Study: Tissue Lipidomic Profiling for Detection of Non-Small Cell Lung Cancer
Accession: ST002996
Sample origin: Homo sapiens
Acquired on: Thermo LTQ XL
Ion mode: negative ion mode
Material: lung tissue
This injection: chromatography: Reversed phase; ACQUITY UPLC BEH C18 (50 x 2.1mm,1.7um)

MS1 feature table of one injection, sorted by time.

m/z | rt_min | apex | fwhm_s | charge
139.0133 | 8.80 | 5.1e4 | 27 | -
281.2477 | 8.80 | 4.1e4 | 22 | -
847.6521 | 8.80 | 3.6e4 | 21 | -
215.0197 | 8.81 | 7.1e4 | 48 | -
171.1013 | 8.81 | 5.1e4 | 254 | -
149.9753 | 8.81 | 4.1e4 | 45 | -
151.0386 | 8.81 | 3.9e4 | 9 | -
187.6370 | 8.81 | 3.6e4 | 11 | -
223.0097 | 8.81 | 3.4e4 | 9 | -
185.6358 | 8.81 | 3.3e4 | 14 | -
841.5777 | 8.83 | 3.0e5 | 20 | -
179.0084 | 8.83 | 1.0e5 | 246 | -
184.0250 | 8.83 | 3.8e4 | 40 | -
163.0247 | 8.83 | 3.3e4 | 33 | -
139.0385 | 8.83 | 3.0e4 | 10 | -
140.0239 | 8.83 | 2.9e4 | 7 | -
193.0229 | 8.83 | 2.7e4 | 8 | -
841.6442 | 8.85 | 1.7e5 | 13 | -
912.5984 | 8.85 | 1.0e5 | 14 | -
843.6517 | 8.85 | 5.3e4 | 10 | -
163.0385 | 8.85 | 4.5e4 | 17 | -
131.0698 | 8.85 | 4.1e4 | 94 | -
122.0060 | 8.85 | 3.7e4 | 17 | -
189.0292 | 8.85 | 3.4e4 | 15 | -
112.9976 | 8.85 | 3.4e4 | 20 | -
793.6084 | 8.87 | 8.7e4 | 17 | -
899.5998 | 8.87 | 6.5e4 | 13 | 1
815.6273 | 8.87 | 4.6e4 | 17 | -
186.0295 | 8.87 | 3.1e4 | 7 | -
857.5386 | 8.87 | 3.0e4 | 8 | -
133.0391 | 8.89 | 3.8e4 | 33 | -
832.5626 | 8.89 | 3.2e4 | 7 | -
149.0453 | 8.89 | 2.9e4 | 10 | -
873.6692 | 8.91 | 2.0e5 | 24 | 1
704.5588 | 8.91 | 5.3e4 | 22 | -
749.5722 | 8.91 | 4.6e4 | 59 | -
338.1966 | 8.91 | 2.6e4 | 14 | -
133.0126 | 8.93 | 3.3e5 | 5 | -
872.5664 | 8.93 | 4.7e4 | 29 | -
909.6400 | 8.93 | 3.9e4 | 14 | -
124.0024 | 8.93 | 2.9e4 | 33 | -
127.9722 | 8.95 | 4.5e4 | 16 | -
175.0246 | 8.95 | 4.2e4 | 51 | -
226.0357 | 8.95 | 3.8e4 | 34 | -
145.0854 | 8.95 | 2.9e4 | 33 | -
728.5226 | 8.95 | 2.8e4 | 22 | -
173.0080 | 8.97 | 8.6e4 | 91 | -
139.0054 | 8.97 | 6.8e4 | 7 | -
215.1276 | 8.97 | 4.2e4 | 9 | -
186.1122 | 8.97 | 4.1e4 | 193 | -
184.0139 | 8.99 | 5.5e4 | 12 | -
741.5256 | 8.99 | 4.6e4 | 24 | -
943.0046 | 8.99 | 4.3e4 | 22 | -
147.0285 | 8.99 | 3.1e4 | 10 | -
189.0070 | 8.99 | 2.9e4 | 8 | -
122.0312 | 8.99 | 2.8e4 | 20 | -
381.2789 | 8.99 | 2.7e4 | 9 | -
866.6272 | 9.01 | 1.6e5 | 24 | -
227.0200 | 9.01 | 6.6e4 | 22 | -
248.9724 | 9.01 | 6.5e4 | 28 | -
209.0655 | 9.01 | 3.9e4 | 43 | -
151.0386 | 9.01 | 3.2e4 | 12 | -
888.4696 | 9.01 | 2.9e4 | 10 | -
136.0024 | 9.01 | 2.7e4 | 13 | -
133.0126 | 9.03 | 3.5e5 | 8 | 1
163.9068 | 9.03 | 2.9e4 | 14 | -
166.0139 | 9.03 | 2.8e4 | 44 | -
136.9977 | 9.05 | 2.1e5 | 10 | -
188.0089 | 9.05 | 1.1e5 | 137 | -
235.9250 | 9.05 | 8.6e4 | 7 | -
730.5745 | 9.05 | 4.8e4 | 17 | -
180.0037 | 9.05 | 4.6e4 | 34 | -
942.5038 | 9.05 | 4.5e4 | 20 | 1
283.2636 | 9.05 | 3.9e4 | 34 | -
157.0855 | 9.05 | 3.3e4 | 66 | -
215.9927 | 9.05 | 3.1e4 | 23 | -
137.0228 | 9.07 | 1.3e5 | 51 | -
764.5228 | 9.07 | 5.8e4 | 27 | -
827.6267 | 9.07 | 4.9e4 | 13 | -
169.0500 | 9.07 | 4.3e4 | 17 | -
785.9607 | 9.07 | 4.0e4 | 21 | -
174.9870 | 9.07 | 4.0e4 | 28 | -
207.0035 | 9.07 | 3.8e4 | 71 | -
853.5778 | 9.09 | 5.6e4 | 41 | -
871.5692 | 9.09 | 3.9e4 | 51 | -
207.0147 | 9.09 | 3.2e4 | 13 | -
164.0086 | 9.11 | 9.7e4 | 9 | -
313.2379 | 9.11 | 4.5e4 | 31 | -
223.1328 | 9.11 | 4.2e4 | 14 | -
127.0385 | 9.11 | 3.8e4 | 12 | -
884.5339 | 9.11 | 3.2e4 | 42 | -
138.0082 | 9.11 | 2.8e4 | 9 | -
816.6113 | 9.12 | 4.9e5 | 22 | 1
152.0338 | 9.12 | 3.7e4 | 30 | -
164.0338 | 9.12 | 3.2e4 | 16 | -
255.0153 | 9.12 | 2.7e4 | 16 | -
215.0196 | 9.14 | 6.2e4 | 16 | -
856.5337 | 9.14 | 4.0e4 | 20 | -
580.4939 | 9.14 | 3.6e4 | 21 | -
204.9878 | 9.16 | 5.8e4 | 19 | -
893.6473 | 9.16 | 5.0e4 | 8 | -
142.0494 | 9.16 | 4.6e4 | 52 | -
163.9975 | 9.16 | 3.5e4 | 27 | -
193.0344 | 9.16 | 3.2e4 | 17 | -
857.5182 | 9.18 | 4.0e4 | 24 | -
180.9720 | 9.18 | 3.2e4 | 28 | -
148.0501 | 9.18 | 2.9e4 | 15 | -
134.8634 | 9.20 | 9.2e4 | 24 | -
132.8663 | 9.22 | 1.7e5 | 52 | -
844.6056 | 9.22 | 1.3e5 | 22 | 1
249.9772 | 9.22 | 8.1e4 | 14 | -
892.6421 | 9.22 | 6.1e4 | 20 | -
228.0152 | 9.22 | 5.7e4 | 98 | -
224.8023 | 9.22 | 3.9e4 | 15 | -
833.5175 | 9.22 | 3.7e4 | 10 | -
118.9909 | 9.22 | 3.3e4 | 16 | -
922.5010 | 9.22 | 2.7e4 | 10 | -
854.6401 | 9.22 | 2.7e4 | 8 | -
215.9927 | 9.24 | 4.8e4 | 19 | -
179.0548 | 9.24 | 4.2e4 | 43 | -
860.5381 | 9.24 | 3.9e4 | 14 | -
170.0093 | 9.24 | 3.7e4 | 27 | -
259.0217 | 9.24 | 3.0e4 | 59 | -
231.9306 | 9.26 | 4.3e5 | 50 | -
136.9977 | 9.26 | 2.3e5 | 19 | -
140.0238 | 9.26 | 4.0e4 | 15 | -
909.6425 | 9.26 | 3.7e4 | 26 | -
172.0965 | 9.26 | 3.4e4 | 36 | -
150.0182 | 9.26 | 3.4e4 | 10 | -
715.5103 | 9.26 | 3.1e4 | 7 | -
581.5249 | 9.28 | 7.6e4 | 36 | 1
871.6536 | 9.28 | 5.3e4 | 31 | 1
125.0228 | 9.28 | 5.1e4 | 21 | -
921.4990 | 9.28 | 4.7e4 | 13 | 2
295.2269 | 9.28 | 2.8e4 | 31 | -
140.0103 | 9.30 | 6.1e4 | 31 | -
134.0160 | 9.30 | 3.1e4 | 10 | -
793.5550 | 9.32 | 3.2e5 | 24 | -
123.0183 | 9.32 | 3.3e4 | 20 | -
652.5122 | 9.32 | 3.2e4 | 9 | -
744.5180 | 9.34 | 6.8e4 | 65 | -
651.4998 | 9.34 | 4.7e4 | 37 | -
193.0142 | 9.34 | 4.5e4 | 15 | -
126.0010 | 9.34 | 4.0e4 | 24 | -
151.0385 | 9.34 | 3.5e4 | 9 | -
230.0309 | 9.34 | 3.3e4 | 15 | -
759.5536 | 9.36 | 9.3e4 | 17 | -
134.8931 | 9.36 | 6.3e4 | 37 | -
194.0194 | 9.36 | 4.2e4 | 26 | -
127.0133 | 9.36 | 3.6e4 | 22 | -
240.0153 | 9.36 | 3.5e4 | 57 | -
171.0298 | 9.36 | 3.4e4 | 9 | -
765.5279 | 9.36 | 3.3e4 | 30 | -
403.2633 | 9.36 | 2.8e4 | 16 | -
133.0126 | 9.38 | 4.8e5 | 17 | -
818.5318 | 9.38 | 1.4e5 | 26 | 1
154.0131 | 9.38 | 4.1e4 | 101 | -
122.0343 | 9.38 | 3.0e4 | 30 | -
186.0296 | 9.38 | 3.0e4 | 14 | -
197.0090 | 9.40 | 3.8e4 | 37 | -
916.5991 | 9.40 | 3.4e4 | 14 | -
177.0292 | 9.40 | 3.1e4 | 26 | -
381.2792 | 9.40 | 2.9e4 | 31 | -
297.2428 | 9.42 | 4.3e4 | 42 | -
188.9406 | 9.42 | 3.9e4 | 46 | -
187.8878 | 9.42 | 3.8e4 | 26 | -
864.5303 | 9.42 | 3.2e4 | 8 | -
175.1331 | 9.43 | 6.4e4 | 17 | -
187.6372 | 9.43 | 6.3e4 | 21 | -
800.4533 | 9.43 | 5.6e4 | 23 | -
219.0146 | 9.43 | 4.3e4 | 43 | -
116.9269 | 9.43 | 4.3e4 | 35 | -
824.5762 | 9.43 | 3.7e4 | 13 | -
238.0723 | 9.43 | 2.8e4 | 13 | -
750.4728 | 9.45 | 1.4e5 | 19 | 1
761.5344 | 9.45 | 1.0e5 | 29 | -
915.5929 | 9.45 | 8.3e4 | 15 | -
750.4540 | 9.45 | 6.4e4 | 17 | -
281.2478 | 9.45 | 4.3e4 | 29 | -
219.0080 | 9.45 | 4.2e4 | 41 | -
760.5529 | 9.45 | 4.0e4 | 28 | -
150.9900 | 9.45 | 3.7e4 | 42 | -
768.5142 | 9.47 | 9.0e4 | 23 | 1
891.6788 | 9.47 | 8.3e4 | 19 | -
750.4855 | 9.47 | 6.2e4 | 22 | -
850.4695 | 9.47 | 5.3e4 | 21 | 1
941.6122 | 9.47 | 3.2e4 | 14 | -
142.0032 | 9.47 | 3.0e4 | 8 | -
786.5642 | 9.47 | 2.8e4 | 16 | -
777.4558 | 9.49 | 2.1e5 | 19 | -
877.5787 | 9.49 | 7.8e4 | 12 | 1
101.0227 | 9.49 | 5.0e4 | 208 | -
848.5187 | 9.49 | 4.1e4 | 24 | -
117.0541 | 9.49 | 3.5e4 | 41 | -
132.0551 | 9.49 | 3.4e4 | 10 | -
148.0501 | 9.49 | 3.1e4 | 8 | -
745.5213 | 9.49 | 2.9e4 | 8 | -
797.4567 | 9.51 | 1.0e5 | 20 | 2
700.5796 | 9.51 | 9.2e4 | 13 | -
958.5164 | 9.51 | 8.5e4 | 17 | 2
